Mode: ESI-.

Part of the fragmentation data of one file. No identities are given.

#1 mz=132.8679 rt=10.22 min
{115.9208, 59}, {132.8680, 100}

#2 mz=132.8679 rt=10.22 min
{115.9208, 22}, {132.8680, 100}

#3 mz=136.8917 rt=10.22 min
{136.8631, 84}, {136.8917, 100}

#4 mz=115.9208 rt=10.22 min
{99.9257, 3}, {115.9208, 100}

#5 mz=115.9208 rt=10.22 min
{99.9258, 4}, {115.9209, 100}

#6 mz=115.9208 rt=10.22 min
{115.9209, 100}

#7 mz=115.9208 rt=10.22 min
{115.9209, 100}

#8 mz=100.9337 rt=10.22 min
{55.0189, 20}, {59.0139, 21}, {71.0139, 21}, {73.0295, 53}, {100.9337, 100}

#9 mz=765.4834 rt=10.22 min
{80.9653, 43}, {765.4837, 100}

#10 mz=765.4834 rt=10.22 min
{80.9651, 42}, {765.4822, 100}

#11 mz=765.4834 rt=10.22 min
{80.9652, 43}, {765.4833, 100}

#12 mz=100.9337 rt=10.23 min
{57.9934, 7}, {59.0138, 6}, {73.0295, 14}, {100.9335, 100}

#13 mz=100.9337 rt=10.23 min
{57.9935, 16}, {59.0138, 28}, {71.0139, 21}, {73.0295, 74}, {100.9335, 100}

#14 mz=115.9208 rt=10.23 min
{99.9258, 3}, {115.9208, 100}

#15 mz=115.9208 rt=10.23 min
{99.9259, 4}, {115.9209, 100}

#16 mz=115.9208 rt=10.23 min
{115.9209, 100}

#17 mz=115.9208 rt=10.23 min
{113.9263, 6}, {115.9208, 100}

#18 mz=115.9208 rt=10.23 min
{99.9257, 3}, {115.9208, 100}

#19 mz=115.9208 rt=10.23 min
{99.9256, 4}, {115.9208, 100}

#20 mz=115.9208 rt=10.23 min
{115.9209, 100}

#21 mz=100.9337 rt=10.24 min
{73.0295, 49}, {100.9336, 100}

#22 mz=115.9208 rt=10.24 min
{99.9258, 23}, {115.9208, 100}

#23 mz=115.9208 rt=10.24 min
{99.9258, 26}, {115.9208, 100}

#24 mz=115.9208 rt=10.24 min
{99.9260, 3}, {115.9208, 100}

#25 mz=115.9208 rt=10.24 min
{99.9259, 3}, {115.9209, 100}

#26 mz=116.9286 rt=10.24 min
{113.9263, 31}, {116.9286, 100}

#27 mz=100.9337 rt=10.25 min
{98.9392, 6}, {100.9337, 100}

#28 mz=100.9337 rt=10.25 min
{59.0139, 3}, {71.0139, 2}, {73.0295, 9}, {100.9337, 100}

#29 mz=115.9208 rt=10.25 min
{99.9258, 4}, {115.9208, 100}

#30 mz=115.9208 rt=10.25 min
{99.9258, 4}, {115.9208, 100}

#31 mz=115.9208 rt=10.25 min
{115.9209, 100}

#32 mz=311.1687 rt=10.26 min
{311.1687, 100}

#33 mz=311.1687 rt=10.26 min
{202.0788, 5}, {311.1689, 100}

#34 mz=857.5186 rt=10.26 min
{857.5187, 100}

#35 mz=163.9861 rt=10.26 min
{163.9861, 100}

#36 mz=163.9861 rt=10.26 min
{79.9573, 8}, {108.0216, 3}, {163.9861, 100}

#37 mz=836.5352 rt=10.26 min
{92.9495, 5}, {152.9959, 3}, {241.0116, 5}, {255.2327, 8}, {256.2361, 5}, {279.2327, 2}, {280.2364, 2}, {281.2477, 6}, {282.2516, 3}, {836.5338, 100}

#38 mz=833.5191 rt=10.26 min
{833.5192, 100}

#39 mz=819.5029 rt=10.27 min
{819.5029, 100}

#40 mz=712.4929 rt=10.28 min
{712.4928, 100}

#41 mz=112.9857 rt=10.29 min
{41.9986, 27}, {44.9983, 100}, {85.0295, 16}

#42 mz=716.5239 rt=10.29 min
{716.5237, 100}

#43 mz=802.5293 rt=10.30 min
{802.5293, 100}

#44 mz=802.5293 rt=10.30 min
{712.4982, 100}

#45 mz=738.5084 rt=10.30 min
{738.5084, 100}

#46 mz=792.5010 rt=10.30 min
{366.2505, 13}, {384.2611, 49}, {414.2710, 7}, {682.4873, 18}, {712.4974, 100}, {713.5000, 11}, {756.5228, 32}, {792.4996, 94}

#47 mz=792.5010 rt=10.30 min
{792.5010, 100}

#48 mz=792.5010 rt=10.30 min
{235.1817, 6}, {270.2187, 7}, {297.2184, 6}, {366.2510, 12}, {384.2615, 48}, {414.2720, 7}, {682.4880, 18}, {712.4981, 100}, {713.5007, 10}, {756.5236, 32}, {792.5008, 96}

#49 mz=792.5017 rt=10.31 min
{130.0625, 12}, {235.1818, 19}, {252.2086, 20}, {270.2191, 25}, {309.2302, 10}, {366.2509, 8}, {384.2620, 11}, {414.2728, 8}, {682.4885, 20}, {712.4991, 100}, {713.5026, 9}, {756.5229, 9}

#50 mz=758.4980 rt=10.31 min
{758.4980, 100}

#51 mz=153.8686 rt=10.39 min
{153.8686, 100}

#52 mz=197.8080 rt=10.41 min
{80.9652, 6}, {160.8422, 13}, {162.8392, 35}, {197.8082, 100}

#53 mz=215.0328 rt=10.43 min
{215.0328, 100}

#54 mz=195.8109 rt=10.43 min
{160.8423, 46}, {195.8112, 100}

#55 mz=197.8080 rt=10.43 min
{80.9652, 3}, {160.8421, 16}, {162.8391, 42}, {197.8081, 100}

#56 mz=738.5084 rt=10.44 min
{279.2331, 91}, {738.5088, 100}

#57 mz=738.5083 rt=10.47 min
{279.2328, 90}, {738.5079, 100}

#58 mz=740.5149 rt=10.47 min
{738.5084, 100}, {740.5148, 11}

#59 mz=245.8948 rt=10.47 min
{61.9884, 75}, {199.9018, 32}, {202.0788, 10}, {245.8949, 100}

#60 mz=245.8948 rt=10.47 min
{61.9884, 73}, {199.9016, 31}, {245.8948, 100}
